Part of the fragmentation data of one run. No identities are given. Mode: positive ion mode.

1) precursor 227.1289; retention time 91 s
109.0734 15
151.0717 100
165.0879 41
165.1905 2
197.1159 8
199.1429 17
209.0736 13

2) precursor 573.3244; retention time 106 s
128.9951 3
187.1040 24
188.1186 18
260.9626 2
268.3270 1
269.1130 8
287.1214 4
373.2076 5
373.2278 4
387.2135 9
388.2252 4
388.2652 2
430.2281 2
479.5403 2
555.3336 2
569.7009 4
569.7306 2
571.0104 2
571.2390 2
573.3257 100

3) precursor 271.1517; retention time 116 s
118.0306 29
138.0756 43
138.1264 2
164.9041 11
165.0886 100

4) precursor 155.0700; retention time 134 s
109.1234 3
112.0078 9
112.0507 11
122.0341 23
127.0788 16
137.0612 13
140.0430 9
155.0672 100

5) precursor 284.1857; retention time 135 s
167.1552 14
186.1151 71
186.1807 8
284.1841 100

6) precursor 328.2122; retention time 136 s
114.0534 8
114.0901 100
114.1462 2
115.0976 5
194.1090 4
212.1294 16
310.1942 4
311.2064 6
328.2102 31

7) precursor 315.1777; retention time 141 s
163.0712 100
177.0887 13
207.1006 11
209.1177 37
237.9198 4
239.1237 53
239.2151 2
240.1308 4
240.1416 4
285.1696 17
286.1643 11

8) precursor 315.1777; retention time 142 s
163.0277 5
163.0714 89
175.0769 5
177.0888 8
193.1113 8
207.0968 14
209.1118 12
239.1249 100
240.1262 7
285.1643 4
285.1761 2

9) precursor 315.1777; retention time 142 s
121.0629 19
163.0695 100
163.1373 3
163.1530 3
163.2026 4
163.8351 11
177.0832 25
177.1134 4
178.0154 5

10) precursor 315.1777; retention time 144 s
136.0611 16
163.0286 6
163.0724 100
163.1251 3
163.1822 3
206.0859 3
207.0975 11
208.0220 3
209.1178 10
209.1493 3
239.1251 50
239.1829 4
240.1285 18
283.1479 6

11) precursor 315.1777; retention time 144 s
101.0691 38
163.0715 96
163.1452 8
177.0844 100
177.1158 10
177.1425 3

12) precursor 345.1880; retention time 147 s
163.0708 66
164.0757 11
177.0867 84
177.1359 3
180.9194 2
192.0999 11
205.8437 4
206.0710 8
207.0947 100
207.2454 8
208.0998 25
208.1238 6
209.1137 12
237.7588 10
237.8500 3
238.0969 6
239.1206 30
239.1612 4
253.1438 7
267.0944 3
269.1028 4
269.1328 35
269.2112 2
283.1523 20
284.1345 10
293.1723 20
304.1066 31
315.1720 21

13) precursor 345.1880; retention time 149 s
154.1557 2
163.0693 56
163.2053 4
164.0782 22
177.0861 100
183.1494 2
188.8009 4
194.0242 3
209.1130 7

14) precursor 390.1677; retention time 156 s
100.1084 19
100.1290 4
101.1145 18
128.1084 56
129.1053 11
142.1218 100
142.1748 4
143.1216 19
143.1526 3
177.0777 3
197.1214 14
249.0564 12
317.9138 3
332.1223 14
332.1618 3
346.1038 9
348.1521 8
372.0945 3
373.1559 12
390.1695 93

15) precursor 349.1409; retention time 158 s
105.0735 44
117.0065 40
137.0589 100
137.0927 13
337.6622 10

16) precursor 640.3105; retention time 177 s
111.0817 43
151.0750 67
151.0992 24
179.0966 28
179.1107 26
179.1421 28
230.0385 100
230.2167 9
231.1416 19
261.1545 21
298.1035 53
345.2070 27
374.1425 11
389.1502 15
415.1664 37
415.2083 12
417.1588 13
438.2023 34
453.1970 16
455.5491 12
538.2582 11
568.2701 52
574.2701 51
586.2815 57
604.2845 25
605.2825 33
605.3162 34
622.3056 18

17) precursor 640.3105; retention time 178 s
121.1030 30
123.0794 15
123.0928 8
137.0937 17
137.1087 6
151.0761 20
159.0820 23
174.0955 8
179.1057 44
230.0424 100
230.0970 7
253.2409 3
270.0797 4
289.1973 19
310.0712 28
311.0633 27
321.1242 26
346.1418 26
350.3109 4
368.1215 16
378.1715 10
388.1468 17
448.1740 22
461.2101 14
465.4962 7
465.7495 5
583.0246 17
623.6527 6

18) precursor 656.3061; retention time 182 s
133.0256 18
135.0842 12
139.0737 50
179.0990 23
180.1059 16
246.0428 100
297.0724 17
314.0970 47
333.1020 38
412.1825 16
441.1878 13
476.2245 30
484.2093 11
508.1640 11
520.1807 10
562.2355 26
574.2771 36
584.2504 33
590.2795 15
590.8065 15
602.2697 29
603.2820 23
620.2718 29
620.2947 29
623.1228 11
638.2986 51
639.3075 14
656.3029 11

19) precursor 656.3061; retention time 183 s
111.0784 41
145.0985 28
179.1049 57
203.0976 60
289.1754 21
290.0534 23
307.1924 37
307.2228 9
412.1761 51
442.1819 17
466.1779 31
544.2297 13
561.2697 11
584.2278 17
585.2600 16
585.9026 17
590.2401 25
602.2800 82
603.1311 8
603.2194 7
620.2857 100
620.7017 7
621.1093 19
621.2769 17
621.3873 19
635.1210 10
638.2878 51
656.3079 67

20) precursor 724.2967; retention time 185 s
105.0684 55
121.0625 27
123.0803 49
136.0734 32
137.0989 31
151.0736 19
158.0744 43
161.0924 25
179.1069 51
209.0789 21
211.1271 20
227.1736 28
232.1428 24
274.0636 47
315.1952 23
318.7351 16
332.0588 16
332.0877 18
395.1255 19
424.1115 29
424.1367 44
436.1690 38
452.1562 34
453.0795 23
606.2655 18
664.2752 22
706.2686 17
724.2910 100

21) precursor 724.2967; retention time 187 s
123.0817 42
137.0942 42
151.0766 56
155.1035 31
163.1117 39
163.1311 11
165.1266 30
165.1463 11
172.1374 16
173.1335 50
191.1050 100
217.1525 80
251.1783 32
267.1200 15
274.0743 28
279.1680 10
297.1806 53
297.2474 11
391.2108 21
466.5085 20
538.1722 16
550.1796 35
564.1639 22
648.2866 44
662.1113 13
664.2394 15
665.2800 12
706.2779 15

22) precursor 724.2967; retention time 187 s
107.0835 36
109.0613 20
109.0930 59
109.1281 6
111.0829 39
125.0948 10
139.0734 49
145.0995 58
151.0763 7
161.1297 72
165.1276 33
165.1457 13
169.1009 100
169.1360 7
169.1581 6
169.1723 8
179.1080 60
187.1118 33
189.1263 18
217.1197 53
257.1522 19
274.0694 59
274.1033 16
274.1667 6
332.0462 17
426.1450 33
504.3190 10
519.1654 26

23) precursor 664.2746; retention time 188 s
109.1023 100
109.1278 12
109.1429 6
111.0832 9
137.0931 19
149.0467 8
151.0733 47
151.0950 14
179.1040 47
179.1313 11
213.1127 5
219.1042 46
219.1425 8
237.1129 36
272.0490 9
315.2272 7
316.9649 18
364.7722 7
378.6588 5
399.1753 10
482.1711 11
483.1635 51
500.2014 27
540.1863 9
570.2410 20
597.6089 7
606.2487 11
609.6891 5

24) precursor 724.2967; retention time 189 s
109.1034 23
117.0682 65
117.0986 6
151.0751 100
151.1356 5
155.1091 15
179.1033 21
190.1307 40
191.1128 55
209.0712 50
211.1266 6
279.1644 39
297.1942 19
315.1905 13
334.2055 19
334.2628 6
424.1078 16
436.1782 20
454.1470 9
522.2044 18
588.2465 29
588.2775 7
646.2686 22
646.6554 21
648.2676 9
706.2717 22
720.6998 30
724.3069 14

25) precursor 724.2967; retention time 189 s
105.0711 51
107.0812 20
123.1142 39
125.1006 14
135.1121 28
161.0941 49
161.1281 4
175.1145 19
179.1036 100
179.1311 11
181.1207 24
211.1065 36
211.1367 11
234.1609 9
273.0846 12
274.0730 18
376.1110 17
389.1170 9
395.1358 6
578.5058 5

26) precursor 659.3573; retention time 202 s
177.0879 2
207.0982 37
207.1564 4
239.1295 13
253.1413 12
269.1279 8
283.1492 100
283.2705 5
284.1631 12
328.1013 3
345.1587 3
345.1793 14
345.2106 3
359.2025 11
359.2889 3
368.2229 11
368.2440 4
425.0410 4
480.9582 5
551.2738 3
597.3136 23
598.2631 2
598.5436 2
627.3271 9
627.3600 7
629.3654 2
659.3513 6

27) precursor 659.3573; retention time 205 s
207.1028 20
269.1337 18
283.1472 60
283.1723 20
283.2051 6
310.7211 3
315.1730 55
315.2210 5
345.1789 54
345.2171 9
345.2624 4
359.1911 24
359.3931 6
359.8705 5
369.6800 6
551.2826 10
551.3146 6
597.3199 7
597.5410 8
598.3086 4
622.2805 4
623.1987 18
626.2537 4
627.2867 15
627.3289 77
630.3444 19
641.3032 11
659.3575 100

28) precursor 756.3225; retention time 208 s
258.0511 7
562.1934 5
664.2751 4
665.2712 2
706.2724 3
707.2733 3
719.5015 2
720.2560 2
721.1077 3
724.2927 100
724.4282 3
724.5504 3
724.9345 4
725.2357 4
725.2953 29
756.3155 29

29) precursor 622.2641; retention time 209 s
109.0629 8
111.0793 12
119.0844 12
122.0680 9
123.0806 16
151.0748 31
161.0930 31
161.1590 3
187.1502 12
191.1040 10
201.1259 36
204.1821 9
245.0636 39
245.1282 3
267.0461 6
272.0551 44
273.0606 100
273.1450 18
274.1148 5
366.1335 16
366.1736 3

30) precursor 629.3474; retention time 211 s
167.1552 4
208.1028 12
283.0979 16
283.1492 57
283.2313 2
315.1749 100
315.2210 8

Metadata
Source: Salinispora arenicola
Instrument: 6520 Quadrupole Time-of-Flight LC/MS
Preparation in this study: Cultures grown in A1 medium, extracted with ethyl acetate at day 7 and 12; LC-MS on an Agilent 6520 Q-TOF, positive ionization.
This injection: strain: CNH_643; extract: ethyl acetate; medium: A1 medium; time: day 12; setting: isolation site: Sea of Cortez
Study: Salinispora chemotyping project
Tags: salinispora
Accession: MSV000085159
